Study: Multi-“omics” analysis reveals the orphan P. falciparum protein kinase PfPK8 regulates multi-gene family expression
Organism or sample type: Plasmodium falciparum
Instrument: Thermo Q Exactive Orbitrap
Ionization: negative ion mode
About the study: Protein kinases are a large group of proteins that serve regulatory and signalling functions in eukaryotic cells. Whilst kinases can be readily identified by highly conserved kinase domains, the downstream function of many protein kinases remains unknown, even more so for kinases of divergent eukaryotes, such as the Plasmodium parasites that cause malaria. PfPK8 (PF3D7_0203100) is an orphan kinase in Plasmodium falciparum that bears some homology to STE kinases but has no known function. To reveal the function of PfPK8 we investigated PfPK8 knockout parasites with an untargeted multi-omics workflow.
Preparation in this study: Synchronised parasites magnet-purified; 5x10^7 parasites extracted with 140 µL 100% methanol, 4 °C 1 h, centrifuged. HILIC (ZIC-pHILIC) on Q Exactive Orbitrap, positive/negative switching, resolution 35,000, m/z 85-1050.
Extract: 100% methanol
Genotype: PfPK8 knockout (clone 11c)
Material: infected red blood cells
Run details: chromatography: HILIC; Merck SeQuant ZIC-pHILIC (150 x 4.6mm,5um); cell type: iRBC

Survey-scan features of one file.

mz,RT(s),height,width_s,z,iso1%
195.811,722,3.8e5,4,-,-
378.134,722,8.8e4,14,1,24
112.979,724,1.1e5,7,-,-
347.121,724,9.0e4,23,-,-
359.157,725,2.6e5,22,-,-
92.928,725,6.9e4,4,-,-
127.897,726,7.1e4,88,-,-
808.120,728,4.1e5,12,1,32
89.024,728,3.7e5,9,-,-
254.698,728,1.1e5,13,3,47
830.100,728,7.4e4,13,1,36
403.556,729,2.5e5,14,2,28
169.834,729,1.0e5,15,-,-
167.837,729,7.6e4,16,-,-
309.074,730,5.6e4,11,-,-
94.925,731,1.7e5,7,-,-
208.001,731,5.7e4,9,-,-
504.211,732,1.5e5,15,1,28
92.928,733,3.2e5,7,-,-
757.424,733,1.9e5,12,-,-
136.892,733,1.2e5,56,-,-
94.980,734,2.8e5,56,-,-
531.256,734,1.8e5,15,1,24
759.422,734,1.8e5,17,1,44
201.077,734,6.9e4,22,-,-
133.015,734,6.3e4,14,-,-
112.978,735,1.9e5,29,-,-
303.933,735,9.9e4,14,-,-
290.088,736,2.3e5,18,-,-
301.936,736,9.4e4,14,-,-
758.427,736,7.7e4,13,-,-
245.114,738,4.4e5,19,1,12
216.099,738,1.8e5,15,-,-
405.109,738,1.1e5,11,-,-
407.142,738,5.7e4,6,-,-
186.019,739,5.2e5,14,1,7
256.060,739,1.5e5,20,-,-
642.348,739,9.1e4,16,1,41
241.095,740,2.2e5,16,-,-
211.002,742,1.5e5,16,-,-
337.110,742,8.1e4,9,-,-
228.051,742,5.9e4,12,-,-
389.168,743,3.4e5,17,1,24
386.238,743,1.7e5,167,-,-
244.119,743,1.2e5,21,-,-
221.994,743,7.3e4,11,-,-
399.188,743,6.9e4,9,-,-
279.130,743,6.5e4,20,-,-
483.320,743,5.4e4,8,-,-
491.178,743,5.4e4,8,-,-
370.235,743,2.1e5,59,-,-
335.113,743,1.7e5,12,-,-
161.046,743,1.6e5,25,-,-
597.387,743,1.4e5,47,1,36
140.919,743,8.9e4,22,-,-
142.917,743,8.5e4,22,-,-
243.135,743,7.8e4,35,-,-
406.232,743,5.4e4,16,-,-
293.176,744,3.6e5,200,-,-
257.151,744,3.4e5,52,1,14
299.136,744,3.2e5,13,-,-
303.084,744,2.8e5,19,-,-
329.153,744,2.2e5,41,-,-
164.048,744,1.7e5,12,-,-
258.135,744,1.7e5,49,-,-
312.086,744,1.1e5,10,-,-
462.140,744,1.0e5,13,-,-
112.998,744,9.8e4,9,-,-
138.875,744,9.2e4,24,-,-
400.130,744,8.8e4,10,-,-
166.046,744,7.0e4,8,-,-
92.928,745,5.0e5,12,-,-
89.024,745,4.4e5,17,-,-
160.842,745,3.4e5,5,-,-
162.839,745,2.8e5,7,-,-
277.132,745,2.1e5,44,-,-
201.802,745,1.9e5,9,-,-
276.109,745,1.7e5,13,-,-
303.002,745,1.6e5,12,-,-
96.960,745,1.4e5,21,-,-
164.837,745,1.1e5,8,-,-
172.831,745,1.1e5,25,-,-
304.999,745,7.7e4,7,-,-
136.878,745,7.1e4,23,-,-
426.163,746,2.6e5,13,-,-
503.301,746,1.1e5,55,-,-
116.080,746,9.9e4,12,-,-
475.306,746,7.6e4,15,-,-
177.041,746,7.5e4,14,-,-
141.031,746,6.6e4,8,-,-
98.956,746,5.6e4,6,-,-
261.138,747,5.0e5,47,1,15
421.211,747,4.1e5,50,-,-
121.030,747,2.9e5,116,-,-
215.033,747,2.0e5,21,-,-
231.045,747,1.5e5,17,-,-
265.132,747,9.4e4,41,-,-
249.138,747,8.8e4,26,-,-
179.040,747,7.8e4,12,-,-
221.155,747,7.0e4,23,-,-
217.030,747,6.5e4,18,-,-
330.156,747,6.3e4,13,-,-
334.093,747,6.1e4,10,-,-
278.116,747,5.6e4,7,-,-
302.136,748,5.5e5,13,1,18
716.474,748,5.1e5,54,1,24
253.087,748,4.9e5,15,1,13
132.868,748,4.9e5,55,-,-
219.046,748,4.3e5,40,-,-
164.035,748,3.7e5,42,-,-
435.227,748,3.0e5,47,1,27
405.228,748,2.3e5,50,-,-
423.208,748,1.5e5,50,-,-
385.137,748,1.1e5,13,-,-
306.013,748,1.1e5,36,-,-
344.040,748,9.4e4,14,-,-
294.179,748,7.8e4,34,-,-
236.105,748,6.9e4,31,-,-
311.045,749,2.3e5,11,-,-
863.566,749,2.2e5,64,1,54
225.099,749,2.0e5,13,-,-
258.182,749,1.6e5,24,-,-
154.062,749,1.5e5,36,-,-
742.544,749,1.4e5,139,-,-
207.054,749,1.2e5,11,-,-
407.224,749,9.8e4,24,-,-
293.128,749,9.4e4,35,-,-
939.642,749,9.1e4,17,1,55
416.179,749,8.7e4,14,-,-
362.011,749,8.0e4,8,-,-
651.143,749,7.4e4,29,-,-
209.060,749,7.2e4,10,-,-
205.075,749,7.1e4,21,-,-
242.115,750,3.7e5,13,1,10
572.080,750,3.1e5,12,-,-
289.104,750,2.2e5,12,-,-
631.248,750,1.7e5,15,1,41
295.050,750,1.5e5,23,-,-
422.215,750,1.1e5,30,-,-
325.184,750,9.7e4,19,-,-
313.042,750,8.7e4,12,-,-
442.194,750,8.7e4,13,-,-
211.992,750,8.5e4,11,-,-
120.046,750,6.3e4,11,-,-
116.082,750,5.8e4,7,-,-
435.119,751,2.9e5,13,1,26
199.001,751,2.7e5,12,-,-
298.116,751,1.4e5,14,-,-
96.981,751,1.3e5,11,-,-
152.884,751,1.2e5,36,-,-
471.216,751,1.2e5,10,2,47
311.169,751,9.3e4,39,-,-
331.150,751,7.9e4,14,-,-
273.073,751,7.3e4,10,-,-
130.957,751,7.1e4,15,-,-
364.008,751,7.0e4,13,-,-
356.219,751,5.4e4,8,-,-
229.049,752,4.0e5,33,-,-
98.974,752,2.5e5,12,-,-
342.077,752,1.5e5,12,-,-
368.158,752,1.5e5,17,-,-
209.995,752,9.5e4,11,-,-
603.151,752,7.6e4,7,-,-
376.020,752,7.2e4,11,-,-
446.191,752,6.6e4,19,-,-
861.550,752,6.4e4,20,1,34
268.071,752,6.3e4,10,-,-
112.993,753,5.2e5,10,-,-
152.049,753,4.5e5,11,1,5
601.153,753,1.7e5,10,-,-
304.016,753,1.4e5,28,-,-
259.094,753,1.0e5,13,-,-
544.227,753,1.0e5,8,-,-
247.061,753,9.4e4,16,-,-
491.308,753,9.3e4,37,-,-
134.943,753,7.9e4,21,-,-
573.084,753,7.1e4,9,-,-
291.121,753,6.3e4,52,-,-
378.017,753,5.9e4,8,-,-
424.136,753,5.9e4,13,-,-
96.962,754,3.7e5,24,-,-
243.099,754,2.5e5,42,-,-
352.092,754,2.1e5,14,-,-
456.174,754,1.8e5,13,-,-
98.959,754,1.5e5,15,-,-
96.980,754,1.2e5,26,-,-
445.700,754,1.2e5,7,-,-
166.975,754,8.6e4,9,-,-
357.088,754,7.4e4,27,-,-
294.159,754,6.0e4,19,-,-
150.887,755,1.1e5,30,-,-
388.019,755,7.2e4,10,-,-
494.190,756,2.5e5,13,1,26
108.902,756,2.1e5,39,-,-
169.098,756,2.1e5,36,-,-
132.946,756,1.8e5,25,-,-
181.039,756,9.2e4,14,-,-
354.089,756,9.1e4,11,-,-
316.115,757,5.7e5,14,1,17
134.865,757,4.7e5,54,-,-
96.963,757,4.3e5,22,-,-
136.863,757,1.9e5,54,-,-
297.047,757,8.7e4,7,-,-
171.006,757,6.6e4,15,-,-
835.535,757,5.7e4,19,1,43
366.038,757,5.7e4,8,-,-
165.041,758,5.1e5,14,1,7
208.935,758,7.7e4,17,-,-
110.899,759,1.8e5,34,-,-
113.002,759,9.0e4,7,-,-
132.887,759,7.2e4,8,-,-
195.976,759,7.2e4,11,-,-
161.057,759,3.8e5,20,-,-
142.973,759,7.5e4,10,-,-
140.976,759,6.8e4,10,-,-
211.109,759,5.7e4,11,-,-
193.816,760,5.6e5,5,-,-
134.895,760,4.5e5,53,-,-
164.839,760,4.2e5,4,-,-
177.845,760,3.2e5,5,-,-
198.808,760,3.1e5,5,-,-
166.836,760,2.5e5,8,-,-
196.065,760,1.5e5,41,-,-
169.834,760,1.0e5,5,-,-
298.141,760,5.9e4,14,-,-
96.977,761,3.1e5,23,-,-
379.008,761,7.7e4,12,-,-
337.045,761,6.2e4,8,-,-
146.065,761,6.1e4,10,-,-
142.051,761,5.8e4,14,-,-
320.092,762,4.4e5,14,-,-
150.033,762,3.2e5,12,-,-
97.973,762,2.5e5,33,-,-
152.030,762,1.7e5,13,-,-
347.059,762,9.9e4,23,-,-
146.867,762,7.0e4,17,-,-
743.543,762,6.8e4,10,-,-
459.119,762,6.5e4,8,-,-
273.101,762,5.4e4,23,-,-
374.132,763,3.0e5,13,-,-
207.979,763,1.2e5,11,-,-
99.970,763,1.2e5,35,-,-
237.062,763,1.0e5,13,-,-
144.870,763,8.0e4,7,-,-
528.238,764,2.1e5,13,-,-
209.976,764,9.6e4,12,-,-
357.026,764,8.4e4,14,-,-
130.889,765,1.2e5,18,-,-
358.126,765,1.2e5,17,-,-
128.892,765,1.0e5,15,-,-
287.042,765,7.2e4,23,-,-
100.971,765,7.1e4,20,-,-
154.881,765,6.3e4,12,-,-
248.054,766,4.0e5,45,-,-
233.155,766,1.7e5,658,-,-
361.092,766,9.3e4,11,-,-
350.103,766,5.8e4,11,-,-
164.837,767,2.3e5,8,-,-
281.127,767,1.1e5,18,-,-
528.739,767,1.0e5,17,-,-
325.064,767,7.9e4,8,-,-
87.009,767,7.4e4,24,-,-
162.054,767,6.5e4,8,-,-
202.092,767,6.1e4,8,-,-
325.074,768,1.7e5,10,-,-
377.114,768,1.7e5,11,-,-
276.092,768,1.5e5,22,-,-
529.191,768,1.2e5,13,-,-
700.078,768,8.0e4,8,-,-
652.138,768,6.9e4,16,-,-
215.093,768,5.8e4,8,-,-
434.154,768,5.8e4,10,-,-
404.015,768,5.6e4,8,-,-
347.103,769,2.1e5,15,1,25
383.074,769,1.6e5,12,-,-
650.139,769,1.5e5,32,-,-
698.079,769,1.4e5,29,-,-
507.082,769,1.0e5,19,-,-
248.033,769,8.0e4,19,-,-
313.955,769,7.7e4,12,-,-
275.986,769,7.5e4,4,-,-
278.164,769,7.1e4,11,-,-
90.028,769,5.4e4,5,-,-
297.981,770,8.3e4,6,-,-
130.051,770,8.0e4,5,-,-
385.072,770,7.7e4,7,-,-
208.935,770,7.5e4,5,-,-
273.989,770,6.5e4,8,-,-
202.083,771,2.1e5,15,-,-
145.051,771,2.0e5,53,-,-
158.046,771,1.8e5,12,-,-
170.833,771,1.7e5,46,-,-
187.109,771,1.5e5,11,-,-
473.200,771,1.4e5,17,-,-
113.001,771,1.2e5,10,-,-
295.984,771,1.1e5,12,-,-
408.203,771,1.1e5,11,-,-
330.077,771,9.8e4,11,-,-
311.958,771,9.3e4,7,-,-
273.121,771,7.9e4,9,-,-
376.187,771,7.7e4,8,-,-
188.068,771,6.4e4,5,-,-
288.120,771,5.5e4,15,-,-
112.993,772,5.3e5,11,-,-
218.040,772,4.0e5,10,-,-
112.998,772,3.8e5,12,-,-
332.110,772,2.6e5,10,-,-
372.223,772,2.6e5,19,-,-
254.000,772,1.9e5,14,-,-
263.071,772,1.5e5,16,-,-
325.147,772,1.2e5,8,-,-
255.997,772,1.2e5,11,-,-
168.836,772,9.1e4,29,-,-
449.114,772,8.9e4,11,-,-
290.088,773,3.9e5,13,1,16
129.056,773,2.3e5,209,-,-
96.964,773,1.5e5,8,-,-
488.237,773,1.4e5,52,1,25
188.057,773,1.1e5,35,-,-
441.081,773,9.1e4,10,-,-
407.224,773,8.2e4,9,-,-
720.062,773,6.9e4,14,-,-
257.078,773,6.4e4,11,-,-
234.015,773,6.3e4,7,-,-
383.123,774,2.1e5,14,-,-
373.208,774,1.6e5,12,-,-
131.046,774,1.4e5,26,-,-
431.154,774,1.1e5,16,-,-
242.140,774,1.0e5,84,-,-
406.211,774,7.1e4,6,-,-
187.061,774,6.3e4,18,-,-
267.073,774,5.8e4,20,-,-
457.055,774,5.4e4,10,-,-
158.082,774,1.2e5,42,-,-
218.067,774,8.8e4,16,-,-
224.056,774,8.1e4,11,-,-
419.087,774,7.3e4,9,-,-
488.200,774,7.0e4,12,1,30
434.095,774,6.3e4,10,-,-
346.126,774,5.6e4,8,-,-
199.805,775,4.7e5,7,-,-
191.067,775,2.0e5,19,-,-
112.970,775,1.2e5,5,-,-
303.084,775,1.1e5,12,-,-
399.096,775,1.0e5,14,-,-
279.233,775,8.4e4,75,-,-
631.396,775,5.9e4,23,-,-
112.975,776,4.2e5,33,-,-
159.066,776,1.7e5,25,-,-
240.022,776,1.5e5,10,-,-
302.100,776,5.9e4,7,-,-
483.319,776,5.5e4,26,-,-
490.306,777,4.1e5,63,-,-
378.098,778,7.0e4,15,-,-
143.035,778,6.1e4,52,-,-
238.025,779,4.2e5,13,1,11
180.083,779,1.3e5,8,-,-
233.031,779,1.2e5,9,-,-
474.257,779,7.8e4,12,-,-
412.148,779,6.5e4,11,-,-
487.380,779,5.4e4,9,-,-
260.007,780,5.4e4,4,-,-
202.049,781,3.8e5,10,-,-
286.058,781,8.4e4,10,-,-
199.805,782,5.7e5,7,-,-
112.996,782,3.2e5,5,-,-
391.154,782,1.0e5,9,-,-
180.050,782,7.2e4,5,-,-
218.023,783,9.1e4,11,-,-
242.041,783,6.3e4,8,-,-
355.199,783,6.1e4,11,-,-
122.025,783,5.7e4,11,-,-
115.040,784,8.5e4,87,-,-
94.980,785,3.8e5,53,-,-
362.121,785,8.3e4,12,-,-
203.053,785,5.9e4,11,-,-
197.055,785,5.7e4,14,-,-
318.077,786,5.4e5,17,1,15
739.498,786,4.4e5,57,-,-
664.118,786,4.2e5,14,1,30
125.900,786,2.8e5,105,1,8
311.100,786,8.7e4,13,-,-
686.099,786,6.5e4,9,-,-
112.994,788,4.5e5,11,-,-
312.082,788,8.2e4,13,-,-
250.081,789,1.2e5,11,-,-
251.065,789,5.8e4,25,-,-
268.105,790,2.1e5,14,1,13
211.001,790,1.5e5,14,-,-
364.119,790,1.4e5,12,-,-
540.054,790,8.7e4,36,-,-
112.979,791,2.9e5,5,-,-
487.254,791,2.5e5,13,1,15
112.972,791,1.2e5,16,-,-
399.250,791,1.2e5,56,1,34
524.059,791,8.2e4,14,-,-
210.088,791,6.3e4,15,-,-
453.336,791,5.6e4,26,-,-
248.023,792,6.8e4,16,-,-
470.238,792,5.5e4,13,-,-
